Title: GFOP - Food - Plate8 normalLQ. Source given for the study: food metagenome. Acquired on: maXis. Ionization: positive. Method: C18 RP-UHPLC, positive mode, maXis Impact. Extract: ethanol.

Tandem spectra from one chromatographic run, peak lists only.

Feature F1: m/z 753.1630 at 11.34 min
Very strong (50-100%)	309.2877	753.1639
Medium (5-20%)	283.2706	310.2918	569.3331	738.1453	750.5136	751.1907	751.5067
Weak (0-5%)	133.0907	284.2782	481.2769	525.3030	729.4840	738.4866	749.5140	749.5773	750.8575

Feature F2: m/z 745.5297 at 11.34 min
Very strong (50-100%)	745.5291
Strong (20-50%)	743.5138
Medium (5-20%)	283.2718	309.2874	744.0137
Weak (0-5%)	133.0907	284.2736	310.2915	496.3705	525.3090	723.4814	723.8114	724.1537	741.8631	742.5088	743.0054	743.8192	743.9284

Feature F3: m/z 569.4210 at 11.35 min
Very strong (50-100%)	558.3889	569.4208
Strong (20-50%)	290.1626	291.1714	306.1950	567.4035
Medium (5-20%)	227.1370	559.3954	567.9114
Weak (0-5%)	159.1254	215.1355	230.1623	262.1316	304.1778	317.1873	369.2248	566.9163	567.3204

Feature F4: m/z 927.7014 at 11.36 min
Very strong (50-100%)	927.7033
Weak (0-5%)	227.2073	228.2106	253.2226	255.2401	256.2461	281.2567	282.2604	283.2706	309.2887	310.2899	923.7604	924.6637	924.7529

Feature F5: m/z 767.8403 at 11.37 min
Very strong (50-100%)	767.8390
Strong (20-50%)	309.2894
Medium (5-20%)	310.2937	764.5934	765.5314	765.5923	766.0290
Weak (0-5%)	89.0620	95.0884	255.2408	283.2703	437.2544	569.3364	613.3536	744.1541	752.8218	753.1594	764.5322

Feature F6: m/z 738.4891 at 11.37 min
Very strong (50-100%)	309.2895	738.4895
Medium (5-20%)	283.2724	307.2724	310.2922	735.5089	736.5158
Weak (0-5%)	109.1030	121.1044	133.0900	265.2609	481.2750	525.3057	569.3288	701.5027	715.4652	723.4750	735.0214

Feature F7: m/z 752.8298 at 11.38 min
Very strong (50-100%)	752.8293
Strong (20-50%)	309.2892
Medium (5-20%)	310.2947
Weak (0-5%)	89.0638	95.0901	265.2640	283.2736	481.2762	525.3098	569.3325	729.8145	730.1329	738.1547	738.4871	749.5195	750.5190	750.8611	751.1900

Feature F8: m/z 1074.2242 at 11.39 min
Very strong (50-100%)	1074.2242
Strong (20-50%)	309.2890
Medium (5-20%)	310.2939
Weak (0-5%)	89.0627	133.0889	177.1192	265.2604	283.2729	311.2964	525.3075	569.3333	994.6776	995.1724	1039.2065	1051.7037	1071.2411	1071.7405	1072.2494

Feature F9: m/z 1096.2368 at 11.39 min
Very strong (50-100%)	1096.2371
Strong (20-50%)	309.2888
Medium (5-20%)	310.2934	1093.7573
Weak (0-5%)	89.0644	133.0910	177.1172	283.2725	311.2945	569.3375	1008.1808	1008.6841	1016.6887	1017.1863	1017.6915	1061.2103	1093.2557	1094.2610

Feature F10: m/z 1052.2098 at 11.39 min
Very strong (50-100%)	1052.2106
Strong (20-50%)	309.2891
Medium (5-20%)	283.2729	310.2920
Weak (0-5%)	89.0618	133.0898	177.1179	311.2984	353.3172	481.2769	525.3019	972.6494	973.1553	1016.6854	1017.1908	1049.2300	1049.7283	1050.2281

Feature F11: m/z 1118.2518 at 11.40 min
Very strong (50-100%)	309.2892	1118.2515
Medium (5-20%)	133.0908	310.2927	1115.7715
Weak (0-5%)	177.1159	283.2742	525.3047	569.3343	613.3627	1030.1923	1030.6923	1031.2002	1038.6960	1051.7075	1052.2045	1115.2729	1116.2725

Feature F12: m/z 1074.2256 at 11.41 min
Very strong (50-100%)	1074.2242
Strong (20-50%)	309.2892
Medium (5-20%)	310.2929
Weak (0-5%)	89.0624	133.0905	177.1179	265.2610	283.2723	311.2967	353.3128	481.2787	525.3104	569.3313	613.3613	995.1716	1071.2441	1071.7469	1072.2476

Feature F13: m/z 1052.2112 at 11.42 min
Very strong (50-100%)	1052.2101
Strong (20-50%)	309.2892
Medium (5-20%)	310.2925
Weak (0-5%)	89.0632	133.0906	177.1177	265.2614	283.2728	311.2966	349.1956	353.3158	481.2792	525.3066	569.3322	613.3596	1049.2281	1049.7313	1050.2294

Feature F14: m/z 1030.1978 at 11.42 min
Very strong (50-100%)	1030.1962
Strong (20-50%)	309.2895
Medium (5-20%)	310.2928
Weak (0-5%)	133.0905	177.1173	265.2620	283.2736	311.2961	353.3154	393.2208	481.2743	525.3076	569.3329	1027.2191	1027.7172	1028.2181

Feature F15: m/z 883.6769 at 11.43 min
Very strong (50-100%)	883.6763
Weak (0-5%)	227.2092	228.2118	253.2213	254.2283	255.2377	281.2571	282.2599	283.2751	284.2756	309.2902	310.2903	826.8802	879.5634	880.6428	880.7214	881.1253

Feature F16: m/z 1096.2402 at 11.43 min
Very strong (50-100%)	1096.2365
Strong (20-50%)	309.2890
Medium (5-20%)	310.2926
Weak (0-5%)	89.0639	133.0907	177.1180	283.2728	311.2932	353.3180	525.3060	1008.1846	1008.6828	1009.1868	1029.6879	1030.1963	1093.2561	1093.7571	1094.2617

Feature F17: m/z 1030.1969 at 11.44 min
Very strong (50-100%)	1030.1970
Strong (20-50%)	309.2893
Medium (5-20%)	310.2925
Weak (0-5%)	89.0634	133.0900	177.1177	265.2625	283.2739	311.2965	437.2487	481.2779	525.3079	569.3345	1008.1829	1027.2173	1027.7130	1028.2192

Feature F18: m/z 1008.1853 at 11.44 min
Very strong (50-100%)	1008.1825
Strong (20-50%)	309.2896
Medium (5-20%)	310.2935
Weak (0-5%)	89.0637	133.0909	177.1180	265.2599	283.2731	311.2961	349.1932	437.2500	481.2769	525.3065	1005.2022	1005.7026	1006.2060

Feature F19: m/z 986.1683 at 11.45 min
Very strong (50-100%)	986.1685
Strong (20-50%)	309.2891
Medium (5-20%)	310.2935
Weak (0-5%)	89.0637	133.0895	177.1189	265.2608	283.2715	311.2968	481.2776	525.3040	569.3353	982.6598	983.1907	983.6958	984.1880

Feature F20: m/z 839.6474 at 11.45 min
Very strong (50-100%)	839.6497
Weak (0-5%)	227.2067	228.2118	255.2411	256.2451	281.2581	282.2611	309.2897	310.2936

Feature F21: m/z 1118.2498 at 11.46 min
Very strong (50-100%)	1118.2521
Strong (20-50%)	309.2891
Medium (5-20%)	310.2921	1030.1934
Weak (0-5%)	89.0639	133.0892	177.1202	283.2710	481.2729	569.3356	1029.6890	1030.6985	1031.1943	1051.7118	1052.2161	1115.2657	1115.7699	1116.2727

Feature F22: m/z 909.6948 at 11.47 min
Very strong (50-100%)	909.6943
Weak (0-5%)	253.2252	254.2269	255.2381	307.2743	308.2760	309.2891	310.2937	905.7384	906.6180	906.7484	907.1217	907.6208	908.1238

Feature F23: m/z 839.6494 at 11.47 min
Very strong (50-100%)	839.6504
Weak (0-5%)	227.2081	228.2130	253.2256	255.2384	256.2431	281.2574	309.2901	310.2925

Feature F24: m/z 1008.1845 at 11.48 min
Very strong (50-100%)	1008.1826
Strong (20-50%)	309.2893
Medium (5-20%)	310.2928
Weak (0-5%)	89.0639	133.0910	177.1186	265.2624	283.2721	311.2978	353.3178	481.2821	525.3047	569.3320	657.4762	1005.2088	1005.7028	1006.2097

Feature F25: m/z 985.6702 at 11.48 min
Very strong (50-100%)	985.6682
Strong (20-50%)	309.2897
Medium (5-20%)	310.2936
Weak (0-5%)	89.0627	133.0907	177.1197	265.2611	283.2726	311.2952	481.2755	525.3081	613.4484	951.1473	975.1798	981.7473	982.7484	983.1894	983.6906

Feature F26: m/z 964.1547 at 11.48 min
Very strong (50-100%)	964.1553
Strong (20-50%)	309.2896
Medium (5-20%)	310.2930	960.6935	961.1976	961.6977
Weak (0-5%)	89.0636	133.0902	177.1191	265.2596	283.2717	311.2906	481.2778	525.3080	701.5032	960.1760	962.1943

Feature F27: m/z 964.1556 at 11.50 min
Very strong (50-100%)	964.1558
Strong (20-50%)	309.2898
Medium (5-20%)	310.2933	960.6951	961.1945	961.6944
Weak (0-5%)	89.0641	133.0901	177.1180	265.2615	283.2754	311.2961	353.3175	481.2780	525.3068	569.4192	960.1684	962.1957

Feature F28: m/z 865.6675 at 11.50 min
Very strong (50-100%)	865.6670
Weak (0-5%)	253.2239	254.2281	281.2570	282.2594	309.2888	310.2913	862.5905	863.0917	863.5922

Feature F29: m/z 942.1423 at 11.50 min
Very strong (50-100%)	942.1412
Strong (20-50%)	309.2896
Medium (5-20%)	310.2925
Weak (0-5%)	89.0636	133.0905	177.1181	265.2621	283.2726	311.2970	353.3168	393.2206	437.2496	938.7271	939.1599	939.6547	939.7186	940.6380

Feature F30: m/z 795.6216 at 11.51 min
Very strong (50-100%)	795.6221
Weak (0-5%)	255.2379	281.2575	309.2898	310.2927

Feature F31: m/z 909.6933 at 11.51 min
Very strong (50-100%)	909.6948
Strong (20-50%)	309.2890	906.6179	907.1196	907.6209
Medium (5-20%)	310.2947	908.1224
Weak (0-5%)	133.0897	253.2242	255.2367	256.2442	281.2603	283.2747	307.2740	308.2796	311.2966	884.6031	906.0948

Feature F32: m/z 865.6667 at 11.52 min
Very strong (50-100%)	865.6663
Weak (0-5%)	253.2232	254.2285	255.2386	309.2885	310.2923	862.5941	863.0938	863.5963

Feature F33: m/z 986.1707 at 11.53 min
Very strong (50-100%)	986.1691
Strong (20-50%)	309.2898
Medium (5-20%)	310.2932
Weak (0-5%)	133.0909	177.1183	265.2604	311.2942	437.2528	481.2794	525.3095	569.3339	898.1218	898.6198	919.6234	920.1325	983.1875	983.6934	984.1959

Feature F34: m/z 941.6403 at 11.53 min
Very strong (50-100%)	941.6398
Strong (20-50%)	309.2897
Medium (5-20%)	310.2934	937.7180
Weak (0-5%)	89.0635	133.0899	177.1185	265.2607	283.2728	311.2969	437.2509	481.2780	525.3050	906.6190	907.1212	938.7216	939.1595	939.6629

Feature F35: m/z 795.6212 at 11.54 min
Very strong (50-100%)	795.6224
Medium (5-20%)	309.2915
Weak (0-5%)	133.0894	253.2269	281.2581	283.2750	307.2743	310.2917	657.4023	738.1514	738.4871	738.8101	739.1540	739.4798	773.8473	791.5614	792.5597	793.5577

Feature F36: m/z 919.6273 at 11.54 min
Very strong (50-100%)	919.6262
Strong (20-50%)	309.2889
Medium (5-20%)	310.2936
Weak (0-5%)	133.0916	247.2528	265.2648	283.2755	311.2997	393.2220	481.2813	525.3070	569.4249	884.6069	915.6943	916.6270	916.6976	917.1489	917.6534

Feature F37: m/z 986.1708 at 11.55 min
Very strong (50-100%)	986.1705
Strong (20-50%)	309.2899
Medium (5-20%)	310.2921
Weak (0-5%)	133.0912	265.2617	311.2991	481.2779	525.3047	569.3337	898.1135	898.6165	919.6259	920.1310	920.6287	963.6480	983.1953	983.6923	984.1929

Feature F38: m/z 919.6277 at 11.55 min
Very strong (50-100%)	919.6278
Strong (20-50%)	309.2897
Medium (5-20%)	310.2936
Weak (0-5%)	89.0645	133.0904	177.1204	265.2652	283.2722	311.2959	437.2540	481.2721	525.3069	885.1033	915.7031	916.7093	917.1478	917.6481	917.7230

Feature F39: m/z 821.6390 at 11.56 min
Very strong (50-100%)	821.6393
Weak (0-5%)	253.2258	309.2889	310.2923	818.5649	819.0660	819.5721

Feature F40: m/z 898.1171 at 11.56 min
Very strong (50-100%)	898.1153
Strong (20-50%)	309.2897
Medium (5-20%)	310.2939	894.6942
Weak (0-5%)	133.0896	265.2621	283.2729	311.2961	481.2843	569.4290	841.2197	863.0916	876.0979	893.6906	895.1487	895.6196	895.6949	896.1270

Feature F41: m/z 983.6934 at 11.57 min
Very strong (50-100%)	309.2900
Strong (20-50%)	310.2932	897.6117	898.1136
Medium (5-20%)	133.0896	481.2798	525.3046	898.6150	899.1190	919.6323	920.1262	920.6320	980.7424	983.6926
Weak (0-5%)	177.1173	569.3342	613.4502	979.7377

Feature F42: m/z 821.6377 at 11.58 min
Very strong (50-100%)	821.6372
Weak (0-5%)	253.2248	255.2388	309.2886	310.2927	818.5557	819.0620	819.5647

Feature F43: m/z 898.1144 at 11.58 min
Very strong (50-100%)	898.1129
Strong (20-50%)	309.2892
Medium (5-20%)	310.2932	894.6897
Weak (0-5%)	133.0901	265.2623	266.2653	283.2698	437.2457	481.3627	525.3074	569.4252	863.0804	875.5975	893.6871	895.1275	895.6882	896.6099

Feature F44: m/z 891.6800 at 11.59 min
Very strong (50-100%)	891.6813
Medium (5-20%)	309.2883
Weak (0-5%)	265.2587	269.2568	281.2577	282.2599	283.2661	307.2728	308.2758	310.2919	853.5827	854.0793	854.5873	855.0911	862.5869	863.0910	889.6038	890.0892

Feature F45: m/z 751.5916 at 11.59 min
Very strong (50-100%)	751.5934
Medium (5-20%)	309.2887
Weak (0-5%)	281.2592	307.2752	310.2925	481.2841	748.5480	748.8434	749.2628	749.5285

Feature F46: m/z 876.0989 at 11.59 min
Very strong (50-100%)	876.0972
Strong (20-50%)	309.2881
Medium (5-20%)	310.2912
Weak (0-5%)	133.0919	265.2596	283.2699	287.1552	437.2504	481.3633	525.3053	840.5890	841.0781	853.5815	855.8942	872.6713	873.6240	874.1208	874.5875

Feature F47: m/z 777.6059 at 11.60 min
Very strong (50-100%)	777.6066
Weak (0-5%)	253.2231	281.2544	282.2628	307.2713	309.2888	310.2900	753.1638	774.0229	774.5228	774.8801	775.0254	775.2076	775.5455	775.8718

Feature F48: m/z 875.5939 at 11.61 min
Very strong (50-100%)	875.5940
Strong (20-50%)	309.2873
Medium (5-20%)	310.2911	872.6710
Weak (0-5%)	133.0917	135.1206	265.2617	283.2683	393.2249	437.2464	481.2727	841.0839	853.5865	855.5679	855.8883	871.6714	873.1129	873.6721

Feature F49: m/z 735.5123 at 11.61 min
Very strong (50-100%)	735.5142
Strong (20-50%)	309.2872
Medium (5-20%)	307.2713	310.2849	733.5013	733.9971
Weak (0-5%)	81.0726	133.0910	177.1150	308.2742	437.2433	667.4664	700.4962	731.8525	732.4980	733.5730

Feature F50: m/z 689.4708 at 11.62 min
Very strong (50-100%)	689.4716
Medium (5-20%)	307.2724	309.2870	310.2861	656.4604	656.9583	687.4783
Weak (0-5%)	117.0957	218.1616	255.2373	621.4397	667.8001	668.1335	686.4885	686.9738	687.5375

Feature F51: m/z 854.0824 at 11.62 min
Very strong (50-100%)	854.0813
Strong (20-50%)	309.2874
Medium (5-20%)	310.2936	850.6601
Weak (0-5%)	133.0899	265.2604	283.2717	796.8584	797.1878	797.5208	811.5211	818.5548	819.0599	849.6548	850.5647	851.6064	851.6703	852.5710

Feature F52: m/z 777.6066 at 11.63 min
Very strong (50-100%)	777.6062
Weak (0-5%)	255.2396	309.2855	310.2912	774.5292	775.5356

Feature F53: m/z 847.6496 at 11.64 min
Very strong (50-100%)	847.6500
Weak (0-5%)	269.2556	281.2562	282.2592	307.2699	308.2736	309.2863	310.2914	826.5367	845.5613

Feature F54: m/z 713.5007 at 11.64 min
Very strong (50-100%)	713.5002
Medium (5-20%)	307.2727	309.2878	711.4865	711.9843
Weak (0-5%)	121.1044	133.1045	281.2557	283.2682	308.2764	310.2923	393.2200	437.2458	695.4830	696.4768	709.5607	710.5784	710.9739

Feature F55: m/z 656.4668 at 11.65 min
Very strong (50-100%)	656.4644
Medium (5-20%)	309.2867	310.2901	654.4476
Weak (0-5%)	149.1329	281.2563	282.2576	283.2670	447.3051	496.3419	621.4418	638.4763	639.4801	653.4482	654.9525

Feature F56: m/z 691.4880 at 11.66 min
Very strong (50-100%)	691.4861
Medium (5-20%)	307.2716	309.2864	689.4717	689.9736
Weak (0-5%)	95.0898	109.1067	135.1200	177.1113	247.2509	265.2606	308.2728	310.2916	667.4669	667.8113	668.1506	688.4882	689.7990

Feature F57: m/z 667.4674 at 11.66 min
Very strong (50-100%)	667.4705
Weak (0-5%)	117.0957	281.2528	307.2730	309.2844	380.2546	389.2658	409.2775	447.3051	467.3199	467.8219	496.3470	505.3535	621.4340	634.4562	634.9520	664.4556	665.5452

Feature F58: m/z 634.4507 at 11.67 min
Very strong (50-100%)	634.4505
Medium (5-20%)	309.2876	631.4508	632.4637
Weak (0-5%)	281.2511

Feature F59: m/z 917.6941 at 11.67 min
Very strong (50-100%)	917.6935
Medium (5-20%)	269.2559	307.2714	309.2875	831.5682	832.0660	832.5652
Weak (0-5%)	270.2577	281.2564	308.2754	310.2882	809.5528	833.0722	853.5830	854.0859	854.5844	882.6003	915.6657

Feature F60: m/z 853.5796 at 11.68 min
Very strong (50-100%)	853.5814
Medium (5-20%)	309.2884	310.2899	849.6579	850.6586
Weak (0-5%)	133.0895	253.2247	265.2655	283.2705	307.2704	787.5325	788.0262	796.8541	797.1906	797.5217	831.5596	851.5853	851.6582

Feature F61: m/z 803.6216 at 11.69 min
Very strong (50-100%)	803.6227
Weak (0-5%)	269.2554	281.2559	282.2581	308.2726	309.2852	782.1702	801.6025

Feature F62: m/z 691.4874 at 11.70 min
Very strong (50-100%)	691.4869
Medium (5-20%)	307.2708	309.2873	667.4706	667.8089	668.1396	689.4645
Weak (0-5%)	269.2584	308.2766	310.2940	503.3691	515.3403	668.4774	688.4608	688.5038	689.9711

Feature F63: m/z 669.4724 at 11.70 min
Very strong (50-100%)	667.4710	667.8069	669.4737
Medium (5-20%)	309.2875
Weak (0-5%)	307.2706	310.2906	666.7879	667.1205	667.9566

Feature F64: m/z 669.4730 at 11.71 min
Very strong (50-100%)	667.4713	667.8066	669.4723
Medium (5-20%)	309.2869
Weak (0-5%)	307.2696	666.7892	667.1230	667.9600

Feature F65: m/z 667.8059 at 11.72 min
Very strong (50-100%)	667.8065
Medium (5-20%)	309.2866	664.5386
Weak (0-5%)	307.2751	310.2925	380.2578	389.2634	409.2775	409.7830	438.3010	438.8038	447.3023	467.3231	496.3403	505.3510	525.8718	563.3882	665.5439

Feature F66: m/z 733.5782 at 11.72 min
Very strong (50-100%)	733.5793
Medium (5-20%)	730.8502	731.1826	731.5132
Weak (0-5%)	255.2383	307.2717	309.2870	647.4615	647.9525	669.4674	669.9694	730.0040	730.5114	731.0197	731.4454	731.8497	731.9596	732.0123

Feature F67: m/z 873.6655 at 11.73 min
Very strong (50-100%)	873.6659
Medium (5-20%)	269.2546
Weak (0-5%)	281.2542	295.2690	307.2731	308.2759	309.2859	310.2894	787.5424	788.0356	788.5514	809.5476	810.0524	870.2456	870.5685	870.6317	870.8971	871.6501

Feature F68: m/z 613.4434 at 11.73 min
Very strong (50-100%)	613.4448
Strong (20-50%)	611.4301
Weak (0-5%)	309.2886	310.2876	598.4824	610.4193	611.3101

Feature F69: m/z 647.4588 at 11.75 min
Very strong (50-100%)	647.4586
Medium (5-20%)	309.2880
Weak (0-5%)	305.2632	307.2711	308.2776	310.2897	558.3918	644.4632	645.4398	645.9370

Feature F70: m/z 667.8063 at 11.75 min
Very strong (50-100%)	667.8062
Weak (0-5%)	281.2516	283.2701	309.2916	351.2359	380.2581	380.7524	389.2635	409.2793	438.2980	447.3061	467.3210	467.8285	505.3484	563.3901	621.4330	664.4689	664.5382

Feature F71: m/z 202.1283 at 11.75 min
Very strong (50-100%)	174.0957
Strong (20-50%)	202.1278
Medium (5-20%)	131.0760	145.0940	146.1004	159.0728	175.1001
Weak (0-5%)	133.9800	144.0878	173.0874

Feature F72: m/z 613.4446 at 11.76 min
Very strong (50-100%)	613.4446
Strong (20-50%)	611.4315
Weak (0-5%)	309.2872	598.4318	610.4102

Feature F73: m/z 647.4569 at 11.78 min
Very strong (50-100%)	647.4578
Medium (5-20%)	307.2738	309.2904	645.4457
Weak (0-5%)	308.2768	325.2166	326.2246	608.4769	644.4527

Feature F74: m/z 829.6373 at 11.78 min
Very strong (50-100%)	829.6378
Medium (5-20%)	826.5360
Weak (0-5%)	269.2548	307.2709	308.2784	309.2884	310.2973	745.0407	782.1848	782.5057	808.9072	811.5280	811.8568	826.2038	826.8738	827.2108	827.5526	827.6191
